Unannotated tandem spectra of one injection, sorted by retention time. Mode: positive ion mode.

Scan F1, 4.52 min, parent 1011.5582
1. [335.2328,3]
2. [460.2441,4]
3. [462.2685,12]
4. [463.2709,3]
5. [464.2758,6]
6. [476.2560,3]
7. [476.3065,3]
8. [478.2634,17]
9. [479.2531,8]
10. [480.2767,30]
11. [481.2779,3]
12. [494.3108,5]
13. [496.2730,100]
14. [497.2747,26]
15. [498.2784,18]
16. [499.2678,3]
17. [514.2756,11]
18. [515.2889,3]
19. [516.2787,3]
20. [536.2527,3]
21. [886.5511,3]
22. [1011.5701,4]

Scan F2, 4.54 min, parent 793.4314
1. [187.1064,11]
2. [199.1799,18]
3. [213.1618,9]
4. [227.1731,79]
5. [228.1738,13]
6. [326.2408,100]
7. [327.2441,29]
8. [425.3117,49]
9. [426.3043,17]
10. [478.2585,14]
11. [480.2713,9]
12. [489.3006,19]
13. [496.2727,60]
14. [497.2709,22]
15. [536.2666,16]
16. [538.2794,13]
17. [543.3591,11]
18. [560.3732,19]
19. [561.3858,9]
20. [588.3729,60]
21. [589.3740,19]
22. [793.4420,10]

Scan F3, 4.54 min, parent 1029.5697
1. [460.2465,9]
2. [462.2603,9]
3. [463.2720,2]
4. [464.2768,4]
5. [478.2595,12]
6. [479.2619,4]
7. [480.2773,42]
8. [481.2770,9]
9. [482.2761,6]
10. [496.2699,100]
11. [497.2752,29]
12. [498.2803,18]
13. [499.2884,6]
14. [514.2818,20]
15. [515.2923,5]
16. [516.2953,5]
17. [518.2571,2]
18. [518.2911,2]
19. [536.2659,4]
20. [1011.5688,3]

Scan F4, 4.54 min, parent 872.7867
1. [120.0774,19]
2. [126.0227,13]
3. [185.0924,11]
4. [204.1302,8]
5. [272.1606,9]
6. [298.1752,10]
7. [303.2046,12]
8. [316.1844,100]
9. [317.1925,23]
10. [335.2216,14]
11. [342.1353,9]
12. [460.2637,11]
13. [462.2665,15]
14. [463.2484,10]
15. [478.2502,8]
16. [480.2733,16]
17. [496.2650,33]
18. [497.2771,11]
19. [498.2702,12]
20. [537.2547,8]
21. [674.3303,8]
22. [870.5750,8]

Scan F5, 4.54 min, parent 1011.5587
1. [126.0207,3]
2. [208.0582,3]
3. [335.2348,5]
4. [460.2480,7]
5. [462.2641,8]
6. [464.2803,21]
7. [465.2872,4]
8. [478.2595,22]
9. [479.2664,3]
10. [480.2752,24]
11. [481.2760,8]
12. [482.2868,7]
13. [494.3072,3]
14. [496.2708,100]
15. [497.2740,24]
16. [498.2847,16]
17. [499.2880,5]
18. [500.3005,3]
19. [514.2317,3]
20. [514.2795,13]
21. [515.2845,3]
22. [516.2953,3]

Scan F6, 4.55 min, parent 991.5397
1. [126.0225,8]
2. [136.0739,6]
3. [249.1714,4]
4. [263.1317,5]
5. [284.1476,6]
6. [335.2473,4]
7. [358.2170,4]
8. [376.2218,4]
9. [403.1981,6]
10. [460.2483,8]
11. [464.2852,13]
12. [475.2751,4]
13. [478.2602,40]
14. [479.2659,4]
15. [496.2684,100]
16. [497.2726,30]
17. [498.2717,12]
18. [514.2841,4]
19. [738.3510,4]
20. [862.9136,4]
21. [947.3936,4]
22. [991.5445,5]

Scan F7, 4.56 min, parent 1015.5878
1. [355.2625,4]
2. [460.2502,5]
3. [462.2646,20]
4. [463.2697,10]
5. [464.2051,4]
6. [464.2827,74]
7. [465.2866,14]
8. [466.2846,4]
9. [478.2574,19]
10. [479.2609,8]
11. [480.2754,66]
12. [481.2785,27]
13. [482.2838,15]
14. [496.2718,100]
15. [497.2737,36]
16. [498.2869,30]
17. [499.2912,8]
18. [500.3004,7]
19. [514.2720,13]
20. [515.2880,9]
21. [516.2955,7]
22. [887.5278,4]

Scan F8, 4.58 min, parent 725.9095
1. [171.0762,14]
2. [187.1067,13]
3. [201.1238,46]
4. [225.1225,15]
5. [231.1696,100]
6. [232.1709,18]
7. [254.1457,26]
8. [270.1464,32]
9. [288.1449,18]
10. [339.1646,19]
11. [387.1914,13]
12. [419.2483,64]
13. [420.2545,17]
14. [474.2625,17]
15. [518.3135,13]
16. [592.8242,12]
17. [601.8319,19]
18. [605.3484,13]
19. [651.3524,28]
20. [651.8520,27]
21. [662.3457,12]
22. [725.9200,33]

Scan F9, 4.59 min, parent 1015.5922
1. [126.0229,9]
2. [336.2426,7]
3. [460.2508,19]
4. [462.2691,50]
5. [463.2739,9]
6. [464.2819,86]
7. [465.2810,33]
8. [466.2857,13]
9. [478.2593,29]
10. [480.2747,100]
11. [481.2785,43]
12. [482.2843,23]
13. [483.3022,8]
14. [496.2733,94]
15. [497.2760,25]
16. [498.2816,59]
17. [499.2904,15]
18. [500.2958,13]
19. [514.2800,34]
20. [515.2853,20]
21. [516.2931,20]
22. [996.5570,6]

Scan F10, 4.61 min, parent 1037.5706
1. [462.2679,44]
2. [464.2755,26]
3. [480.2709,52]
4. [481.2755,19]
5. [482.2833,28]
6. [496.2676,21]
7. [498.2859,76]
8. [499.2919,69]
9. [500.2831,30]
10. [516.2972,99]
11. [517.3027,60]
12. [518.3027,28]
13. [533.3192,45]
14. [534.3247,31]
15. [536.2621,35]
16. [538.2793,100]
17. [539.2821,42]
18. [1016.6109,22]
19. [1031.5840,39]
20. [1032.5859,34]
21. [1033.5892,38]
22. [1034.5927,33]

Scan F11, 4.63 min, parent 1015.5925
1. [337.2505,8]
2. [338.2508,3]
3. [462.2643,100]
4. [463.2694,23]
5. [464.2757,17]
6. [465.2755,4]
7. [478.2605,5]
8. [480.2755,82]
9. [481.2774,27]
10. [482.2738,7]
11. [483.2873,2]
12. [496.2704,6]
13. [497.2730,2]
14. [498.2858,82]
15. [499.2905,23]
16. [500.2897,4]
17. [514.2733,3]
18. [516.2960,39]
19. [517.3014,13]
20. [518.3060,4]
21. [1015.6073,5]

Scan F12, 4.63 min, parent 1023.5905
1. [462.2632,42]
2. [463.2637,16]
3. [480.2768,47]
4. [481.2780,28]
5. [482.2837,14]
6. [496.2640,14]
7. [498.2361,9]
8. [498.2885,100]
9. [499.2910,22]
10. [500.2774,16]
11. [501.2830,8]
12. [508.3244,21]
13. [514.2756,10]
14. [515.2881,9]
15. [516.2943,99]
16. [517.3008,31]
17. [518.2968,13]
18. [538.2778,7]
19. [1013.5842,10]
20. [1015.5978,42]
21. [1016.6039,27]
22. [1017.5898,12]

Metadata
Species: Mus musculus
MS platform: maXis 4G
Material: duodenum
Extract: methanol-water (7:3)
Treatment: vehicle
Study: Bile acids gavage experiment
MassIVE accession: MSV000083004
